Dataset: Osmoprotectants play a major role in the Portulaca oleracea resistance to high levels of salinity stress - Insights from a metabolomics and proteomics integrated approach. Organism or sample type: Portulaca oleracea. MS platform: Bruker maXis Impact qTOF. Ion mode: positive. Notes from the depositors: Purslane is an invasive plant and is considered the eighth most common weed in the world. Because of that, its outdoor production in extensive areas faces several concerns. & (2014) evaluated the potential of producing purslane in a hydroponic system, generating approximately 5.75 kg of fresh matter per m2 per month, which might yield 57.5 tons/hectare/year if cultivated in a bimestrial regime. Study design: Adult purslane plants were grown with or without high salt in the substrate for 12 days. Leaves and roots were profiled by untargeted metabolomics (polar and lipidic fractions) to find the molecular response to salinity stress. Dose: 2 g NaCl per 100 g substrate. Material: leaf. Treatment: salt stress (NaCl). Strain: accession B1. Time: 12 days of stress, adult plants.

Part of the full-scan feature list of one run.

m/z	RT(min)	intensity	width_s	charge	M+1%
719.513	13.59	1.9e3	13	-	-
914.666	13.61	1.6e3	14	-	-
893.737	13.64	2.6e3	13	-	-
913.662	13.64	2.7e3	15	-	-
306.140	13.65	2.6e3	8	-	-
892.733	13.67	3.0e3	14	-	-
698.583	13.69	2.3e3	15	-	-
489.803	13.86	1.8e3	10	-	-
471.792	13.90	2.4e3	6	-	-
453.781	13.90	1.8e3	7	-	-
498.521	13.99	2.1e3	14	-	-
812.650	14.04	1.8e3	12	1	67
305.137	14.30	7.9e3	840	-	-
873.689	14.51	2.1e3	11	-	-
889.663	14.53	2.6e3	13	1	66
868.734	14.54	4.7e3	12	1	62
536.435	14.55	1.1e4	39	1	51
894.749	14.58	6.4e3	12	-	-
895.752	14.60	4.2e3	11	1	44
915.678	14.60	4.2e3	11	1	66
397.381	14.62	1.6e4	37	1	36
899.705	14.62	2.1e3	11	1	66
715.575	14.63	1.9e4	40	1	59
699.601	14.63	1.1e4	36	-	-
1008.832	14.63	1.6e3	24	-	-
696.652	14.63	2.5e3	26	-	-
694.646	14.64	1.4e4	39	-	-
1393.191	14.66	1.8e3	20	-	-
700.604	14.67	6.2e3	38	1	32
717.579	14.67	4.5e3	32	1	36
695.649	14.71	8.9e3	36	-	-
663.449	14.89	1.6e3	101	-	-
870.749	15.37	1.2e4	11	1	68
875.704	15.37	3.7e3	11	1	63
638.677	15.37	1.6e3	17	-	-
892.681	15.38	4.5e3	11	1	42
891.678	15.40	6.5e3	11	-	-
919.697	15.43	1.8e3	10	-	-
896.764	15.45	7.2e3	13	1	66
901.720	15.45	2.4e3	13	1	69
917.693	15.53	5.1e3	12	1	54
658.608	15.59	1.5e3	4	-	-
794.717	15.64	1.5e3	54	1	61
820.734	15.72	1.7e3	36	-	-
457.255	15.74	2.1e3	97	-	-
917.693	15.79	2.7e3	11	1	76
897.767	15.80	3.8e3	11	-	-
323.147	15.91	4.5e3	401	-	-
435.272	15.92	3.8e3	322	-	-
808.733	15.97	1.9e3	38	-	-
771.599	16.05	2.0e4	12	1	62
749.617	16.06	2.7e3	12	-	-
787.574	16.07	3.6e4	12	1	56
750.623	16.07	2.6e3	12	-	-
766.645	16.07	9.8e4	10	1	60
846.749	16.09	5.4e3	11	1	67
880.713	16.09	3.3e3	11	-	-
782.639	16.09	2.1e3	12	1	66
547.397	16.10	8.2e3	821	-	-
803.568	16.10	1.8e3	12	1	78
848.756	16.12	1.7e3	11	-	-
867.678	16.12	2.3e3	12	1	74
881.715	16.13	2.9e3	10	-	-
872.764	16.14	1.5e4	13	1	64
893.693	16.14	6.7e3	12	-	-
877.720	16.14	4.3e3	11	-	-
895.698	16.14	2.2e3	11	1	64
851.704	16.14	1.8e3	10	-	-
894.697	16.17	4.0e3	12	-	-
878.723	16.17	2.5e3	14	1	56
409.380	16.19	3.6e3	59	-	-
289.178	16.23	2.7e3	141	-	-
834.749	16.31	1.7e3	26	-	-
718.594	16.31	1.5e3	22	-	-
717.590	16.37	2.8e3	22	-	-
696.661	16.37	2.4e3	25	-	-
796.733	16.38	1.9e3	38	-	-
701.616	16.42	1.7e3	24	-	-
900.786	16.47	2.9e3	12	-	-
1022.874	16.48	1.7e3	31	-	-
898.779	16.49	1.1e4	12	1	65
919.708	16.49	5.6e3	11	-	-
903.735	16.50	3.1e3	12	1	76
921.713	16.50	2.0e3	6	-	-
704.578	16.51	1.6e3	25	-	-
920.712	16.52	3.7e3	13	-	-
687.601	16.52	1.6e3	37	-	-
1020.867	16.53	4.3e3	35	1	79
822.749	16.53	2.8e3	30	-	-
682.646	16.57	1.8e3	12	-	-
823.752	16.60	1.9e3	33	-	-
843.678	16.61	1.7e3	25	-	-
703.574	16.64	2.1e3	12	-	-
383.365	16.69	2.8e3	35	-	-
994.851	16.74	1.7e3	13	1	95
849.767	16.76	4.6e3	13	-	-
848.764	16.81	8.7e3	11	-	-
850.772	16.81	2.2e3	12	-	-
854.722	16.81	1.6e3	12	-	-
869.693	16.82	4.4e3	12	1	63
853.719	16.83	2.5e3	12	-	-
810.749	16.87	2.2e3	33	-	-
924.795	16.87	2.0e3	12	1	82
874.780	16.90	1.1e4	12	1	59
895.709	16.91	5.3e3	11	1	63
879.735	16.92	3.5e3	11	1	59
836.764	17.07	1.9e3	23	1	69
900.795	17.21	1.1e4	16	1	62
921.724	17.21	5.9e3	17	1	54
905.749	17.22	3.3e3	17	1	62
397.380	17.33	1.3e4	34	-	-
701.616	17.34	5.9e3	25	-	-
719.593	17.36	1.8e3	26	-	-
398.384	17.39	4.4e3	33	1	24
718.593	17.43	4.5e3	27	-	-
702.619	17.45	4.1e3	21	1	30
717.590	17.46	7.2e3	27	-	-
696.661	17.46	6.0e3	23	1	59
824.764	17.54	3.4e3	17	-	-
927.813	17.56	3.2e3	10	-	-
845.692	17.56	1.7e3	18	1	73
825.767	17.58	2.5e3	13	-	-
948.743	17.58	1.6e3	10	1	61
371.314	17.59	4.7e3	357	-	-
926.810	17.60	4.3e3	12	-	-
947.739	17.61	2.0e3	12	-	-
851.783	17.62	3.6e3	14	-	-
931.767	17.62	1.5e3	13	1	63
850.780	17.65	6.1e3	14	-	-
855.734	17.65	1.7e3	16	1	72
871.708	17.66	2.6e3	15	1	66
691.574	17.84	1.6e3	34	-	-
878.802	17.86	2.2e3	17	-	-
908.769	17.90	1.7e3	16	-	-
897.724	17.91	4.7e3	16	1	71
876.795	17.91	1.0e4	15	1	56
881.750	17.91	2.8e3	17	1	67
675.600	17.91	1.7e3	17	-	-
410.383	17.91	1.5e3	36	-	-
372.317	17.93	1.8e3	26	-	-
409.380	17.95	3.4e3	31	-	-
903.813	18.00	5.5e3	14	-	-
838.779	18.00	1.7e3	21	-	-
923.739	18.01	4.8e3	13	1	60
907.765	18.02	2.7e3	13	-	-
960.888	18.02	1.8e3	13	1	62
902.810	18.04	8.6e3	13	-	-
904.817	18.04	2.3e3	13	-	-
310.910	18.09	1.9e3	17	-	-
964.804	18.17	2.0e3	13	-	-
965.808	18.23	1.6e3	16	-	-
300.893	18.24	1.8e3	18	-	-
471.792	18.41	2.2e3	24	-	-
306.850	18.45	1.8e3	40	-	-
489.802	18.83	2.0e3	6	-	-
471.790	19.78	5.8e3	2	-	-
489.801	19.78	4.2e3	2	-	-
471.864	19.78	3.0e3	2	-	-
453.781	19.78	2.9e3	3	-	-
379.011	19.78	2.8e3	3	-	-
297.876	19.78	2.5e3	3	-	-
531.847	19.78	2.2e3	3	-	-
495.829	19.78	1.9e3	4	-	-
322.947	19.78	1.9e3	3	-	-
499.823	19.78	1.7e3	2	-	-
513.837	19.78	1.7e3	3	-	-
428.795	19.79	1.8e3	2	-	-
